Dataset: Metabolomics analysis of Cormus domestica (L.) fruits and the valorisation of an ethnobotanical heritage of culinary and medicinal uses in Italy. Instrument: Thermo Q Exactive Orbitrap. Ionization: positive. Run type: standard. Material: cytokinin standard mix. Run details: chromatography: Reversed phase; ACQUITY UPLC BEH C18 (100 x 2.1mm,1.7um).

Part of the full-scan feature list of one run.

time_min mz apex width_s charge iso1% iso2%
12.04 578.4414 5.8e5 2 - - -
12.04 435.2737 5.2e5 2 - - -
12.04 767.3256 3.3e5 2 - - -
12.04 333.0485 3.0e5 10 - - -
12.04 328.8999 2.7e5 4 - - -
12.04 341.2159 1.4e6 3 - - -
12.05 1043.7882 2.0e6 2 1 71 24
12.05 121.0526 3.4e5 15 - - -
12.05 501.3757 3.3e5 8 - - -
12.05 475.4141 1.3e6 3 1 34 -
12.05 141.9584 8.6e5 2 - - -
12.05 387.0566 8.2e5 91 - - -
12.05 565.3838 7.2e5 2 - - -
12.05 559.3667 6.6e5 2 - - -
12.05 107.0490 5.4e5 2 - - -
12.06 149.0071 9.3e5 7 - - -
12.06 190.0385 5.1e5 57 - - -
12.06 176.0227 3.8e5 29 - - -
12.06 90.0912 2.8e5 3 - - -
12.06 393.2094 2.8e5 6 - - -
12.06 736.5423 1.4e6 3 1 46 -
12.06 708.5113 1.3e6 2 1 48 -
12.06 520.4722 1.0e6 2 1 28 -
12.06 701.4093 7.9e5 2 1 43 -
12.06 504.4408 5.9e5 2 - - -
12.06 238.9071 4.3e5 121 - - -
12.06 159.0157 4.2e5 51 - - -
12.06 135.9997 3.2e5 6 - - -
12.07 183.0262 2.9e5 4 - - -
12.07 517.3705 3.4e5 12 - - -
12.07 83.0102 3.3e5 15 - - -
12.07 652.8248 3.2e5 5 - - -
12.08 155.0676 2.7e5 3 - - -
12.09 141.9580 7.0e5 2 - - -
12.09 153.0520 3.5e5 7 - - -
12.09 241.0680 2.7e5 4 - - -
12.09 363.9293 3.0e5 2 - - -
12.09 306.8944 2.9e5 3 - - -
12.10 518.8471 3.1e5 7 - - -
12.10 929.8243 3.9e5 2 - - -
12.10 104.0704 3.5e5 3 - - -
12.10 575.4123 3.5e5 8 - - -
12.10 334.9146 3.3e5 2 - - -
12.10 288.9896 3.1e5 10 - - -
12.10 159.9671 3.0e5 6 - - -
12.10 296.2195 2.8e5 3 - - -
12.11 141.9585 8.3e5 10 - - -
12.11 115.0752 3.3e5 15 - - -
12.11 285.1306 3.2e5 2 - - -
12.11 223.1300 5.1e5 120 - - -
12.11 104.1068 3.3e5 8 - - -
12.11 425.2872 3.0e5 3 - - -
12.11 243.2873 2.9e5 2 - - -
12.12 206.0714 3.3e5 7 - - -
12.12 174.9827 3.3e5 3 - - -
12.12 249.1095 3.2e5 20 - - -
12.12 289.1773 3.1e5 3 - - -
12.12 123.0501 2.8e5 5 - - -
12.12 269.1722 3.5e5 15 - - -
12.12 172.0942 3.5e5 5 - - -
12.12 155.0008 3.5e5 9 - - -
12.12 175.0576 3.1e5 9 - - -
12.13 430.2432 2.8e5 3 - - -
12.13 202.9458 2.7e5 5 - - -
12.14 149.0230 1.6e6 4 - - -
12.14 133.0310 9.7e5 3 - - -
12.14 184.9768 3.8e5 6 - - -
12.14 297.2401 3.2e5 4 - - -
12.14 237.1458 9.8e5 127 - - -
12.14 477.4274 6.4e5 3 - - -
12.14 108.9260 3.1e5 6 - - -
12.14 141.0909 3.1e5 9 - - -
12.14 247.0121 2.7e5 2 - - -
12.14 196.0137 2.7e5 3 - - -
12.15 158.0866 3.3e5 22 - - -
12.15 123.0552 2.8e5 4 - - -
12.15 659.5214 7.1e5 3 - - -
12.16 146.0810 3.8e5 65 - - -
12.16 419.3147 3.8e5 17 - - -
12.16 349.2346 3.8e5 57 - - -
12.16 162.0299 3.0e5 6 - - -
12.16 337.2711 3.1e5 14 - - -
12.16 89.9608 2.8e5 21 - - -
12.17 231.0838 3.3e5 11 - - -
12.17 172.0943 3.2e5 2 - - -
12.17 174.1850 3.2e5 23 - - -
12.17 83.0102 3.2e5 1 - - -
12.17 165.0882 4.0e5 7 - - -
12.18 149.0182 7.7e5 10 - - -
12.18 315.1778 3.7e5 14 - - -
12.18 416.3731 3.3e5 11 - - -
12.18 227.0886 3.2e5 8 - - -
12.18 174.9828 3.0e5 6 - - -
12.18 128.0702 3.8e5 15 - - -
12.18 285.1307 3.2e5 11 - - -
12.19 229.1407 7.7e5 136 - - -
12.19 907.7716 4.1e5 15 - - -
12.19 237.0738 3.0e5 3 - - -
12.19 101.0596 2.8e5 3 - - -
12.19 203.0426 3.1e5 10 - - -
12.20 128.1432 7.2e5 120 - - -
12.20 265.1794 3.7e5 116 - - -
12.20 160.0054 3.5e5 11 - - -
12.20 150.9687 2.9e5 6 - - -
12.20 72.0807 2.8e5 4 - - -
12.20 149.0230 1.7e6 4 - - -
12.20 331.2166 4.5e5 59 - - -
12.20 162.9498 3.7e5 3 - - -
12.20 306.8944 3.7e5 4 - - -
12.20 128.0698 2.7e5 3 - - -
12.21 758.2214 1.6e6 2 1 57 55
12.21 763.1770 5.5e5 2 - - -
12.21 431.9171 2.7e5 2 - - -
12.21 281.1358 3.7e5 12 - - -
12.21 338.1666 2.8e5 3 - - -
12.21 172.1022 2.7e5 3 - - -
12.21 143.0677 2.6e5 3 - - -
12.22 571.4331 3.2e5 1 - - -
12.22 306.9320 3.6e5 13 - - -
12.23 199.0575 3.6e5 21 - - -
12.23 215.0885 3.2e5 7 - - -
12.23 202.9458 2.7e5 4 - - -
12.24 255.1490 3.1e5 15 - - -
12.24 283.0452 2.9e5 3 - - -
12.24 129.0030 2.8e5 4 - - -
12.24 167.9880 3.6e5 6 - - -
12.25 569.4534 9.6e5 2 1 55 -
12.25 212.9352 3.3e5 7 - - -
12.25 297.0492 3.2e5 4 - - -
12.25 125.1072 2.9e5 9 - - -
12.25 352.8970 2.7e5 4 - - -
12.26 272.9442 1.2e6 123 - - -
12.26 523.6001 3.5e5 9 - - -
12.26 120.0559 2.8e5 5 - - -
12.26 203.0426 2.8e5 3 - - -
12.26 253.1408 1.7e6 128 - - -
12.26 206.0714 3.8e5 14 - - -
12.26 299.1464 3.7e5 16 - - -
12.26 241.0679 3.6e5 5 - - -
12.26 128.0699 3.2e5 2 - - -
12.26 178.0103 3.1e5 2 - - -
12.26 155.0315 2.8e5 3 - - -
12.26 311.1467 2.8e5 3 - - -
12.27 172.9876 6.8e5 22 - - -
12.27 243.2873 3.1e5 5 - - -
12.27 314.9311 3.0e5 5 - - -
12.27 184.9768 2.8e5 6 - - -
12.27 259.0938 5.2e5 62 - - -
12.27 622.8417 3.7e5 19 - - -
12.27 83.0102 3.4e5 4 - - -
12.27 289.1773 3.4e5 2 - - -
12.27 123.0502 3.0e5 3 - - -
12.27 431.9170 2.7e5 3 - - -
12.28 326.9030 3.1e5 3 - - -
12.28 130.0555 2.7e5 5 - - -
12.28 104.1068 3.2e5 15 - - -
12.28 218.9197 3.0e5 12 - - -
12.29 141.9583 7.6e5 4 - - -
12.29 193.1309 4.5e5 101 - - -
12.29 367.2453 3.4e5 15 - - -
12.29 147.0501 3.2e5 6 - - -
12.29 652.8251 2.6e5 3 - - -
12.29 634.8756 9.8e5 99 - - -
12.29 353.1452 8.4e5 125 - - -
12.29 225.1457 4.4e5 56 - - -
12.29 311.1827 4.2e5 26 - - -
12.29 281.1358 3.6e5 12 - - -
12.29 337.1983 3.3e5 18 - - -
12.29 237.0737 3.3e5 3 - - -
12.29 171.0333 3.2e5 3 - - -
12.29 196.0137 3.1e5 4 - - -
12.29 444.8428 3.0e5 7 - - -
12.29 132.1017 2.8e5 3 - - -
12.30 124.9722 3.5e5 15 - - -
12.30 262.9923 3.0e5 7 - - -
12.30 245.1284 3.9e5 47 - - -
12.30 90.0912 3.3e5 6 - - -
12.30 83.0102 3.1e5 2 - - -
12.31 369.2973 4.1e5 57 - - -
12.31 138.9892 3.6e5 22 - - -
12.31 155.0315 2.9e5 3 - - -
12.31 160.0054 2.8e5 3 - - -
12.31 73.0133 2.7e5 7 - - -
12.31 157.0018 3.1e5 5 - - -
12.31 352.8971 3.1e5 3 - - -
12.32 495.3804 5.8e5 2 - - -
12.32 128.0702 4.0e5 3 - - -
12.32 176.0227 3.2e5 5 - - -
12.32 381.2972 3.1e5 9 - - -
12.32 172.1022 2.9e5 3 - - -
12.32 575.4124 2.7e5 2 - - -
12.33 159.9670 3.5e5 6 - - -
12.34 271.1513 3.8e5 21 - - -
12.34 158.0963 3.7e5 77 - - -
12.34 144.1381 3.5e5 3 - - -
12.34 297.2399 3.2e5 4 - - -
12.34 117.1466 3.2e5 13 - - -
12.34 174.9822 2.9e5 6 - - -
12.34 286.9588 2.8e5 6 - - -
12.34 141.9584 8.6e5 8 - - -
